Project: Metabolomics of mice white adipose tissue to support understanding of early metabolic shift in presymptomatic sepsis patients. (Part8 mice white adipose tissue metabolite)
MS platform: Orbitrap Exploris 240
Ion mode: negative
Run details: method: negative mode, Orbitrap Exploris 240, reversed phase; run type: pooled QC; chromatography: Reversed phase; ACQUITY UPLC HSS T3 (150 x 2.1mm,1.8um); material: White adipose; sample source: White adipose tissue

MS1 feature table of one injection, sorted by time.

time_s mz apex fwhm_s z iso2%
805 186.888 3.5e4 17 - -
806 312.837 6.1e4 6 - -
806 284.878 5.3e4 25 - -
806 550.799 5.2e4 11 - -
806 222.841 4.3e4 3 - -
806 178.960 4.0e4 14 - -
806 136.892 3.8e4 4 - -
806 171.947 3.7e4 3 - -
806 174.952 3.3e4 4 - -
807 155.897 4.3e4 16 - -
807 223.951 3.5e4 17 - -
807 433.872 3.3e4 6 - -
807 218.868 3.2e4 6 - -
808 219.950 1.1e5 7 - -
808 673.742 4.5e4 90 - -
808 451.808 3.3e4 8 - -
808 223.901 1.2e5 22 - -
809 276.896 3.7e4 23 - -
809 641.777 3.5e4 11 - -
809 221.842 3.5e4 9 - -
810 672.780 4.9e4 132 - -
810 611.717 3.8e4 8 - -
810 192.890 3.2e4 7 - -
810 454.135 3.2e4 21 - -
810 128.871 3.1e4 5 - -
810 517.779 3.8e4 38 - -
810 466.796 3.5e4 7 - -
810 159.008 3.4e4 8 - -
810 321.872 3.3e4 8 - -
811 407.879 4.0e4 19 - -
811 228.897 3.8e4 16 - -
811 538.827 3.6e4 8 - -
811 417.849 3.5e4 26 - -
812 209.919 5.0e4 9 - -
812 181.977 3.5e4 5 - -
812 102.933 7.2e4 5 - -
812 617.767 3.6e4 15 - -
813 496.790 4.6e4 22 - -
813 539.825 3.5e4 7 - -
813 138.899 3.2e4 5 - -
814 238.858 3.7e4 15 - -
814 342.825 3.5e4 16 - -
814 133.904 4.5e4 142 - -
814 119.033 3.3e4 8 - -
814 790.696 3.3e4 28 - -
816 591.762 3.6e4 5 - -
816 181.907 3.2e4 24 - -
816 201.867 5.2e4 29 - -
816 83.931 4.9e4 26 - -
816 251.915 4.7e4 62 - -
816 312.836 4.6e4 7 - -
816 259.872 4.6e4 7 - -
816 142.929 4.6e4 7 - -
816 174.952 4.2e4 12 - -
816 162.934 4.1e4 26 - -
816 199.851 3.9e4 7 - -
816 597.790 3.9e4 5 - -
816 527.808 3.8e4 9 - -
816 611.717 3.4e4 7 - -
816 284.878 3.2e4 8 - -
816 562.778 3.1e4 5 - -
817 384.874 4.7e4 57 - -
817 557.870 4.0e4 20 - -
817 172.894 3.3e4 58 - -
817 320.834 3.3e4 23 - -
818 102.934 8.0e4 5 - -
818 216.870 4.0e4 20 - -
818 218.952 4.3e4 57 - -
818 556.720 3.2e4 19 - -
819 89.941 4.5e4 27 - -
819 246.908 3.8e4 11 - -
819 244.884 3.5e4 21 - -
819 193.839 3.5e4 7 - -
819 192.890 3.4e4 9 - -
819 488.808 3.3e4 22 - -
819 164.895 3.2e4 4 - -
820 410.812 5.8e4 45 - -
820 380.922 5.2e4 101 - -
820 414.851 4.1e4 11 - -
820 209.919 3.8e4 15 - -
820 319.890 3.6e4 20 - -
820 154.974 3.5e4 50 - -
820 178.961 3.4e4 5 - -
820 355.849 3.3e4 29 - -
820 305.870 3.8e4 35 - -
820 557.814 3.5e4 43 - -
820 535.807 3.5e4 12 - -
821 463.890 4.0e4 13 - -
821 464.803 3.8e4 43 - -
821 187.098 3.4e4 7 - -
822 147.935 4.1e4 57 - -
822 199.887 3.6e4 7 - -
822 306.908 3.5e4 9 - -
822 262.858 3.5e4 7 - -
823 219.951 1.1e5 15 - -
823 462.878 7.1e4 24 - -
823 155.897 4.1e4 15 - -
823 308.864 4.0e4 11 - -
823 266.896 3.6e4 45 - -
823 264.889 3.5e4 12 - -
823 147.942 3.4e4 21 - -
823 403.850 3.3e4 7 - -
824 464.164 3.6e4 28 - -
824 550.799 3.4e4 10 - -
824 343.893 3.2e4 12 - -
824 402.851 3.2e4 5 - -
825 102.934 8.1e4 9 - -
825 86.947 4.2e4 7 - -
825 367.877 3.5e4 20 - -
825 202.929 3.2e4 12 - -
826 333.864 4.0e4 17 - -
826 204.974 4.0e4 11 - -
826 450.842 3.8e4 27 - -
826 101.981 3.5e4 10 - -
827 553.876 3.9e4 21 - -
827 216.870 3.8e4 28 - -
827 117.000 3.5e4 11 - -
827 219.951 9.7e4 6 - -
827 349.903 4.8e4 220 - -
827 582.881 3.4e4 10 - -
827 158.893 3.2e4 5 - -
828 175.962 5.9e4 32 - -
828 214.880 3.7e4 26 - -
828 236.920 3.1e4 22 - -
829 257.920 4.4e4 45 - -
829 594.838 3.4e4 9 - -
829 168.836 3.3e4 5 - -
829 146.884 3.2e4 19 - -
830 102.934 7.7e4 5 - -
830 306.908 3.5e4 10 - -
830 455.786 3.3e4 23 - -
830 597.790 3.3e4 3 - -
831 278.890 5.0e4 56 - -
831 256.868 4.4e4 32 - -
831 193.839 3.7e4 12 - -
831 327.906 3.5e4 6 - -
831 511.829 8.0e4 30 - -
831 228.897 3.5e4 7 - -
831 591.762 3.5e4 7 - -
831 522.776 3.4e4 5 - -
832 678.797 3.3e4 6 - -
833 175.942 4.9e4 18 - -
833 191.946 4.6e4 11 - -
833 403.849 4.3e4 3 - -
833 250.884 3.8e4 65 - -
834 260.917 5.5e4 62 - -
834 598.854 4.4e4 34 - -
834 318.798 3.8e4 18 - -
834 518.831 3.6e4 19 - -
834 208.977 3.2e4 20 - -
835 290.890 3.9e4 24 - -
835 186.934 3.3e4 47 - -
835 262.858 3.2e4 3 - -
835 102.934 9.0e4 10 - -
835 162.934 4.5e4 25 - -
835 756.740 3.3e4 7 - -
835 246.908 3.1e4 5 - -
836 136.872 3.3e4 23 - -
837 231.871 4.5e4 76 - -
837 538.801 4.0e4 30 - -
837 235.827 3.9e4 9 - -
837 437.814 3.3e4 28 - -
837 557.871 3.8e4 12 - -
837 418.846 3.3e4 9 - -
838 294.880 4.4e4 74 - -
838 340.203 3.1e4 3 - -
839 384.874 4.2e4 42 - -
839 195.855 3.9e4 6 - -
839 327.831 3.6e4 7 - -
839 550.799 3.4e4 9 - -
839 579.813 3.4e4 11 - -
839 203.074 3.4e4 12 - -
839 346.864 4.8e4 51 - -
839 224.909 4.2e4 70 - -
839 176.949 4.1e4 78 - -
839 517.779 3.7e4 14 - -
839 641.777 3.2e4 7 - -
840 166.994 4.1e4 140 - -
840 690.750 4.1e4 21 - -
841 219.951 1.3e5 20 - -
841 325.907 4.2e4 64 - -
841 193.839 3.7e4 12 - -
841 330.827 3.4e4 9 - -
841 556.720 3.2e4 5 - -
841 248.922 3.1e4 9 - -
842 333.864 3.9e4 10 - -
843 450.843 3.6e4 13 - -
843 327.906 3.4e4 4 - -
843 526.775 3.4e4 7 - -
843 324.908 3.8e4 13 - -
843 544.818 3.8e4 22 - -
843 624.707 3.7e4 9 - -
843 178.961 3.6e4 26 - -
843 306.925 3.6e4 13 - -
845 289.895 4.5e4 106 - -
845 228.897 4.0e4 24 - -
845 550.799 3.8e4 12 - -
845 251.915 3.4e4 8 - -
845 260.917 5.7e4 57 - -
845 132.923 5.2e4 47 - -
845 124.891 5.1e4 97 - -
845 464.164 3.6e4 16 - -
846 102.934 8.6e4 8 - -
846 474.781 3.9e4 22 - -
846 147.939 3.4e4 12 - -
847 147.947 5.9e4 35 - -
847 260.902 5.0e4 21 - -
847 330.899 4.2e4 41 - -
847 302.874 3.8e4 10 - -
847 192.890 4.0e4 16 - -
847 327.831 4.0e4 15 - -
847 208.977 3.7e4 8 - -
847 248.922 3.7e4 7 - -
847 285.853 3.6e4 25 - -
847 493.819 3.3e4 11 - -
848 182.902 3.8e4 34 - -
848 778.711 3.5e4 32 - -
848 330.826 3.2e4 4 - -
848 511.829 7.4e4 49 - -
848 271.874 3.3e4 9 - -
848 342.824 3.1e4 5 - -
849 223.902 1.3e5 42 - -
849 518.831 4.4e4 43 - -
849 407.879 4.0e4 26 - -
849 264.889 3.3e4 13 - -
849 238.859 3.3e4 13 - -
850 451.808 3.8e4 41 - -
850 178.904 3.7e4 16 - -
850 104.929 4.3e4 27 - -
850 624.707 3.4e4 6 - -
850 611.718 3.1e4 6 - -
850 130.984 3.1e4 25 - -
851 355.849 3.7e4 20 - -
851 344.864 3.5e4 9 - -
852 102.933 7.1e4 8 - -
852 123.911 3.5e4 41 - -
852 327.906 3.3e4 16 - -
852 223.951 4.4e4 25 - -
853 308.864 5.4e4 30 - -
853 679.705 4.1e4 16 - -
853 162.934 4.1e4 28 - -
853 594.838 3.7e4 11 - -
854 199.887 4.2e4 37 - -
854 527.807 3.9e4 11 - -
854 175.961 6.1e4 4 - -
854 349.867 4.0e4 7 - -
854 146.884 3.8e4 12 - -
854 557.871 3.2e4 5 - -
855 464.803 4.0e4 19 - -
855 328.891 3.3e4 18 - -
856 230.905 4.4e4 9 - -
856 225.799 4.0e4 5 - -
856 114.949 3.8e4 13 - -
856 292.883 3.7e4 8 - -
856 672.780 3.6e4 14 - -
856 204.974 3.4e4 22 - -
856 507.876 3.2e4 9 - -
856 155.897 3.4e4 17 - -
857 462.878 6.6e4 20 - -
857 468.817 3.9e4 18 - -
857 452.923 3.5e4 17 - -
858 216.870 3.4e4 14 - -
858 748.724 3.2e4 5 - -
858 206.855 3.5e4 10 - -
858 264.889 3.4e4 3 - -
859 157.863 3.9e4 19 - -
859 594.838 3.8e4 16 - -
859 136.872 3.8e4 7 - -
859 455.787 3.1e4 6 - -
860 372.901 4.3e4 51 - -
860 190.923 3.5e4 8 - -
860 302.874 3.4e4 6 - -
860 130.984 3.4e4 15 - -
860 100.953 3.3e4 5 - -
860 624.707 3.2e4 7 - -
861 538.801 3.8e4 25 - -
861 507.876 3.5e4 9 - -
861 189.940 3.1e4 9 - -
862 304.914 6.5e4 5 - -
862 419.240 3.9e4 10 - -
862 312.836 4.2e4 4 - -
862 141.936 4.1e4 24 - -
862 246.908 3.9e4 6 - -
862 164.895 3.5e4 5 - -
863 462.878 6.9e4 13 - -
863 598.854 4.9e4 31 - -
863 186.934 4.1e4 13 - -
863 189.889 3.6e4 16 - -
863 186.888 3.3e4 9 - -
864 470.198 8.7e4 12 1 -
864 461.216 6.1e4 10 - -
864 565.097 4.3e4 6 - -
864 365.884 4.2e4 64 - -
864 454.135 1.4e5 16 1 -
864 501.155 4.9e4 13 - -
864 538.186 4.0e4 9 - -
864 349.867 4.0e4 3 - -
865 712.459 5.8e4 10 - -
865 542.180 3.5e4 6 - -
865 318.798 3.4e4 7 - -
865 264.889 3.2e4 20 - -
866 460.213 1.9e5 11 - -
866 402.164 1.6e5 7 - -
866 383.190 1.5e5 7 1 -
866 200.859 1.3e5 3 - -
866 219.951 1.3e5 27 - -
866 487.170 7.0e4 13 - -
866 444.106 6.8e4 14 - -
866 440.156 6.6e4 13 - -
866 446.103 6.5e4 12 - -
866 473.191 6.0e4 16 - -
866 235.827 5.8e4 9 - -
866 201.867 5.6e4 8 - -
866 452.182 5.5e4 9 - -
866 199.851 5.2e4 5 - -
866 404.161 5.1e4 9 - -
866 131.944 4.8e4 59 - -
866 322.889 4.7e4 5 - -
866 410.198 4.6e4 8 - -
866 271.874 3.5e4 17 - -
866 472.198 3.4e4 7 - -
866 136.892 3.3e4 15 - -
866 173.876 3.2e4 17 - -
866 175.962 6.6e4 8 - -
866 503.156 5.1e4 14 - -
866 142.929 4.6e4 14 - -
866 357.922 4.6e4 26 - -
866 182.902 4.5e4 34 - -
866 463.890 4.3e4 51 - -
866 236.879 3.3e4 5 - -
866 553.876 3.3e4 3 - -
866 463.162 3.2e4 7 - -
867 456.132 1.0e5 14 - -
867 118.993 4.5e4 64 - -
868 450.184 1.3e5 14 1 -
868 136.872 4.4e4 29 - -
868 678.797 3.9e4 11 - -
868 199.887 3.9e4 13 - -
868 404.954 3.6e4 13 - -
868 445.239 7.0e4 15 - -
868 633.167 6.4e4 14 - -
868 304.914 6.0e4 5 - -
868 305.860 5.4e4 8 - -
868 575.125 5.3e4 16 - -
868 248.922 4.3e4 17 - -
868 251.915 4.0e4 9 - -
868 132.923 3.9e4 19 - -
868 199.894 3.7e4 17 - -
869 324.835 5.0e4 84 - -
869 582.881 4.3e4 28 - -
869 442.152 3.9e4 11 - -
869 147.935 3.9e4 21 - -
870 617.768 3.4e4 9 - -
870 186.888 3.3e4 7 - -
870 417.849 3.3e4 22 - -
870 155.897 3.2e4 6 - -
871 544.819 3.5e4 22 - -
871 236.920 3.4e4 28 - -
872 216.870 3.6e4 5 - -
872 112.988 3.6e4 7 - -
872 142.929 3.5e4 6 - -
872 146.884 4.3e4 32 - -
872 550.799 4.0e4 10 - -
872 327.831 3.9e4 20 - -
872 414.851 3.5e4 22 - -
872 193.997 3.2e4 7 - -
872 488.808 3.1e4 11 - -
873 244.884 3.2e4 12 - -
873 294.954 5.6e4 23 - -
873 452.923 4.3e4 21 - -
873 193.840 3.2e4 16 - -
875 102.934 9.5e4 24 - -
875 175.962 6.3e4 13 - -
875 468.816 4.1e4 13 - -
875 171.947 4.6e4 40 - -
875 669.749 4.3e4 19 - -
875 235.827 4.2e4 10 - -
875 199.851 4.2e4 7 - -
875 143.914 4.0e4 7 - -
875 346.864 3.8e4 26 - -
875 325.907 3.7e4 8 - -
875 284.878 3.5e4 7 - -
875 290.890 3.4e4 5 - -
875 385.164 3.3e4 11 - -
875 218.868 3.1e4 5 - -
877 130.984 4.0e4 12 - -
877 204.974 3.7e4 6 - -
877 340.203 3.4e4 19 - -
877 176.949 3.4e4 5 - -
877 690.750 3.4e4 9 - -
877 224.909 4.0e4 27 - -
877 178.961 3.4e4 15 - -
877 308.864 3.2e4 6 - -
878 544.819 3.8e4 5 - -
878 369.877 3.4e4 7 - -
879 525.772 3.5e4 3 - -
879 223.902 1.5e5 26 - -
879 219.951 1.3e5 9 - -
879 172.894 3.4e4 16 - -
880 672.780 4.0e4 26 - -
